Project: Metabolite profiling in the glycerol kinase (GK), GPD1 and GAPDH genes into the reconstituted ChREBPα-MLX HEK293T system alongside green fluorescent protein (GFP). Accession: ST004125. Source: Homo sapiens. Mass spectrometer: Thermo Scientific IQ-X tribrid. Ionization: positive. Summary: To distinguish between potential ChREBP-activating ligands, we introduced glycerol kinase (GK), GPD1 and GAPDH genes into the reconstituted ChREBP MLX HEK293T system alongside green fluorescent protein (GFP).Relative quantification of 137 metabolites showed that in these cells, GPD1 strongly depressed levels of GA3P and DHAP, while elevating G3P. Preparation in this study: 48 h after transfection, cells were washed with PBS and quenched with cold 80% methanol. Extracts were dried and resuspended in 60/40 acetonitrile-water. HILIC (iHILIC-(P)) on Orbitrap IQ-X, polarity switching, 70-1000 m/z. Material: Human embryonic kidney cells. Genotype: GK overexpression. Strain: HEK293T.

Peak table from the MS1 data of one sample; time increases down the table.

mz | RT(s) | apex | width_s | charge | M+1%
226.181 | 547 | 6.2e4 | 47 | - | -
283.123 | 547 | 6.1e4 | 45 | - | -
219.098 | 547 | 5.7e4 | 24 | - | -
120.102 | 547 | 5.3e4 | 45 | - | -
400.245 | 547 | 5.3e4 | 22 | - | -
229.097 | 547 | 5.2e4 | 25 | - | -
156.066 | 547 | 5.1e4 | 14 | - | -
436.151 | 547 | 5.0e4 | 8 | - | -
241.155 | 547 | 5.0e4 | 30 | - | -
431.178 | 547 | 5.0e4 | 9 | - | -
219.134 | 547 | 4.8e4 | 9 | - | -
240.160 | 547 | 4.7e4 | 23 | - | -
215.007 | 547 | 4.5e4 | 5 | - | -
233.150 | 547 | 4.4e4 | 6 | - | -
521.993 | 547 | 4.3e4 | 6 | - | -
310.097 | 547 | 4.2e4 | 16 | - | -
209.165 | 547 | 4.0e4 | 22 | - | -
257.150 | 547 | 3.9e4 | 24 | - | -
341.219 | 547 | 3.9e4 | 14 | - | -
123.964 | 547 | 3.7e4 | 56 | - | -
318.041 | 549 | 2.2e5 | 8 | - | -
99.055 | 549 | 2.1e5 | 44 | - | -
194.118 | 549 | 1.5e5 | 45 | - | -
100.112 | 549 | 1.5e5 | 44 | - | -
88.076 | 549 | 1.4e5 | 47 | - | -
125.071 | 549 | 1.4e5 | 47 | - | -
279.094 | 549 | 1.3e5 | 47 | - | -
202.180 | 549 | 1.1e5 | 47 | - | -
194.154 | 549 | 1.1e5 | 28 | - | -
228.089 | 549 | 8.5e4 | 39 | - | -
266.056 | 549 | 6.7e4 | 17 | - | -
338.102 | 549 | 6.3e4 | 9 | - | -
236.164 | 549 | 5.7e4 | 9 | - | -
228.117 | 549 | 5.2e4 | 11 | - | -
101.107 | 549 | 3.9e4 | 42 | - | -
291.130 | 552 | 2.4e5 | 8 | - | -
290.146 | 552 | 5.3e4 | 9 | - | -
250.082 | 552 | 5.2e4 | 16 | - | -
332.075 | 552 | 4.5e4 | 16 | - | -
103.087 | 554 | 1.1e5 | 8 | - | -
234.077 | 554 | 5.0e4 | 16 | - | -
117.066 | 554 | 4.6e4 | 45 | - | -
87.092 | 554 | 4.5e4 | 13 | - | -
364.066 | 555 | 4.3e5 | 8 | 1 | 10
85.076 | 555 | 8.3e4 | 13 | - | -
538.084 | 555 | 8.3e4 | 8 | - | -
112.087 | 555 | 6.3e4 | 41 | - | -
152.057 | 555 | 4.7e4 | 8 | - | -
830.927 | 557 | 9.0e4 | 8 | - | -
426.092 | 557 | 5.1e4 | 6 | - | -
712.009 | 557 | 4.5e4 | 9 | - | -
250.988 | 557 | 4.3e4 | 19 | - | -
830.593 | 560 | 6.6e5 | 6 | - | -
830.510 | 560 | 6.4e5 | 6 | - | -
261.037 | 560 | 5.2e5 | 6 | - | -
906.009 | 560 | 5.1e5 | 6 | - | -
830.342 | 560 | 4.2e5 | 6 | 3 | 120
88.112 | 560 | 4.1e5 | 11 | - | -
225.016 | 560 | 4.0e5 | 6 | - | -
830.426 | 560 | 3.8e5 | 8 | 3 | 141
158.027 | 560 | 3.4e5 | 6 | - | -
243.027 | 560 | 3.4e5 | 6 | - | -
906.101 | 560 | 3.3e5 | 6 | - | -
127.039 | 560 | 3.1e5 | 6 | - | -
766.701 | 560 | 3.1e5 | 8 | - | -
905.918 | 560 | 3.0e5 | 6 | - | -
830.844 | 560 | 3.0e5 | 6 | - | -
766.625 | 560 | 2.9e5 | 6 | - | -
766.779 | 560 | 2.4e5 | 8 | - | -
442.148 | 560 | 2.3e5 | 6 | - | -
278.064 | 560 | 2.3e5 | 6 | - | -
996.509 | 560 | 2.1e5 | 11 | - | -
766.855 | 560 | 2.1e5 | 6 | - | -
766.547 | 560 | 2.1e5 | 6 | - | -
830.259 | 560 | 2.0e5 | 6 | - | -
712.082 | 560 | 1.8e5 | 6 | - | -
417.163 | 560 | 1.8e5 | 9 | 1 | 14
906.192 | 560 | 1.7e5 | 6 | - | -
905.736 | 560 | 1.7e5 | 8 | - | -
334.125 | 560 | 1.7e5 | 8 | - | -
375.115 | 560 | 1.6e5 | 6 | - | -
212.165 | 560 | 1.6e5 | 28 | - | -
311.971 | 560 | 1.6e5 | 6 | - | -
905.828 | 560 | 1.6e5 | 6 | - | -
766.933 | 560 | 1.5e5 | 8 | - | -
98.984 | 560 | 1.4e5 | 6 | - | -
295.150 | 560 | 1.4e5 | 17 | - | -
996.308 | 560 | 1.4e5 | 9 | - | -
767.010 | 560 | 1.4e5 | 8 | - | -
830.175 | 560 | 1.3e5 | 6 | - | -
906.373 | 560 | 1.3e5 | 6 | - | -
207.006 | 560 | 1.3e5 | 6 | - | -
766.470 | 560 | 1.3e5 | 6 | - | -
442.966 | 560 | 1.2e5 | 6 | - | -
427.096 | 560 | 1.2e5 | 6 | - | -
678.018 | 560 | 1.1e5 | 6 | - | -
906.283 | 560 | 1.1e5 | 6 | - | -
310.202 | 560 | 1.0e5 | 27 | - | -
167.082 | 560 | 9.8e4 | 47 | - | -
905.646 | 560 | 9.4e4 | 6 | - | -
711.938 | 560 | 8.4e4 | 8 | - | -
996.408 | 560 | 7.8e4 | 14 | - | -
295.997 | 560 | 7.5e4 | 6 | - | -
311.091 | 560 | 7.3e4 | 8 | - | -
352.093 | 560 | 7.1e4 | 8 | - | -
145.097 | 560 | 6.6e4 | 17 | - | -
127.087 | 560 | 6.3e4 | 27 | - | -
234.109 | 560 | 6.3e4 | 6 | - | -
155.011 | 560 | 5.9e4 | 6 | - | -
359.086 | 560 | 5.5e4 | 8 | - | -
903.733 | 560 | 5.4e4 | 9 | - | -
272.154 | 560 | 5.4e4 | 6 | - | -
244.078 | 560 | 5.3e4 | 11 | - | -
426.992 | 560 | 5.2e4 | 6 | - | -
214.100 | 560 | 4.8e4 | 9 | - | -
334.082 | 560 | 4.7e4 | 8 | - | -
270.014 | 560 | 4.7e4 | 6 | - | -
265.112 | 560 | 4.7e4 | 35 | - | -
767.165 | 560 | 4.6e4 | 8 | - | -
145.134 | 560 | 4.1e4 | 17 | - | -
109.076 | 560 | 4.0e4 | 36 | - | -
325.213 | 560 | 3.7e4 | 6 | - | -
996.710 | 562 | 9.8e4 | 11 | - | -
319.114 | 565 | 1.3e5 | 6 | - | -
768.033 | 565 | 7.9e4 | 6 | - | -
996.607 | 565 | 7.9e4 | 9 | - | -
790.003 | 565 | 6.9e4 | 6 | - | -
905.554 | 565 | 5.9e4 | 6 | - | -
481.107 | 565 | 5.7e4 | 12 | - | -
831.178 | 565 | 4.4e4 | 9 | - | -
337.172 | 566 | 5.4e5 | 8 | 1 | 11
567.929 | 566 | 2.1e5 | 9 | - | -
654.186 | 566 | 1.4e5 | 8 | 1 | 26
141.051 | 566 | 1.3e5 | 11 | - | -
327.597 | 566 | 1.2e5 | 8 | - | -
551.955 | 566 | 1.1e5 | 11 | 1 | 22
195.977 | 566 | 1.0e5 | 6 | - | -
127.003 | 566 | 8.8e4 | 8 | - | -
165.051 | 566 | 6.4e4 | 11 | - | -
772.040 | 566 | 6.1e4 | 6 | - | -
781.011 | 566 | 5.6e4 | 5 | - | -
750.070 | 566 | 5.1e4 | 8 | - | -
802.980 | 566 | 4.7e4 | 5 | - | -
547.000 | 568 | 5.7e5 | 9 | 1 | 21
586.977 | 568 | 3.3e5 | 8 | - | -
309.166 | 568 | 2.9e5 | 11 | 1 | 14
545.955 | 568 | 2.9e5 | 11 | 1 | 13
627.950 | 568 | 2.7e5 | 11 | 1 | 25
97.991 | 568 | 1.9e5 | 9 | - | -
139.018 | 568 | 1.4e5 | 9 | - | -
589.010 | 568 | 1.3e5 | 8 | 1 | 38
592.969 | 568 | 1.1e5 | 6 | 1 | 44
82.014 | 568 | 1.0e5 | 11 | - | -
124.041 | 568 | 1.0e5 | 11 | - | -
633.996 | 568 | 1.0e5 | 6 | - | -
127.000 | 568 | 8.9e4 | 12 | - | -
100.024 | 568 | 7.5e4 | 11 | - | -
906.463 | 568 | 6.0e4 | 8 | - | -
291.156 | 568 | 5.9e4 | 8 | - | -
132.492 | 568 | 5.7e4 | 8 | - | -
115.218 | 568 | 5.4e4 | 6 | - | -
148.036 | 568 | 4.9e4 | 11 | - | -
132.495 | 568 | 4.8e4 | 8 | - | -
203.007 | 568 | 3.7e4 | 8 | - | -
395.087 | 569 | 5.7e5 | 6 | 1 | 14
247.094 | 569 | 3.2e5 | 9 | 1 | 12
172.061 | 569 | 2.3e5 | 7 | - | -
144.066 | 569 | 6.1e4 | 11 | - | -
192.051 | 569 | 5.5e4 | 6 | - | -
507.946 | 569 | 4.6e4 | 8 | - | -
569.927 | 569 | 3.6e4 | 12 | - | -
834.064 | 571 | 7.6e4 | 8 | - | -
333.059 | 571 | 6.2e4 | 17 | - | -
85.076 | 572 | 9.9e4 | 14 | - | -
130.050 | 577 | 5.4e5 | 9 | 1 | 4
327.081 | 577 | 2.8e5 | 6 | - | -
287.088 | 577 | 2.1e5 | 6 | - | -
250.051 | 577 | 1.8e5 | 6 | - | -
323.092 | 577 | 1.5e5 | 6 | 1 | 15
340.082 | 577 | 1.1e5 | 6 | - | -
371.317 | 577 | 1.1e5 | 11 | - | -
84.044 | 577 | 1.0e5 | 18 | - | -
264.054 | 577 | 9.4e4 | 6 | - | -
337.053 | 577 | 9.2e4 | 5 | - | -
334.036 | 577 | 8.8e4 | 6 | - | -
292.010 | 577 | 8.7e4 | 6 | - | -
269.077 | 577 | 8.2e4 | 9 | - | -
263.088 | 577 | 7.6e4 | 15 | - | -
260.186 | 577 | 6.9e4 | 8 | - | -
266.056 | 577 | 6.8e4 | 6 | - | -
158.045 | 577 | 6.4e4 | 11 | - | -
400.245 | 577 | 6.3e4 | 11 | - | -
273.999 | 577 | 6.2e4 | 6 | - | -
226.155 | 577 | 6.1e4 | 8 | - | -
509.156 | 577 | 5.7e4 | 6 | - | -
241.082 | 577 | 5.6e4 | 5 | - | -
396.141 | 577 | 5.6e4 | 6 | - | -
830.760 | 577 | 5.5e4 | 9 | - | -
854.123 | 577 | 5.4e4 | 6 | - | -
279.160 | 577 | 4.3e4 | 14 | - | -
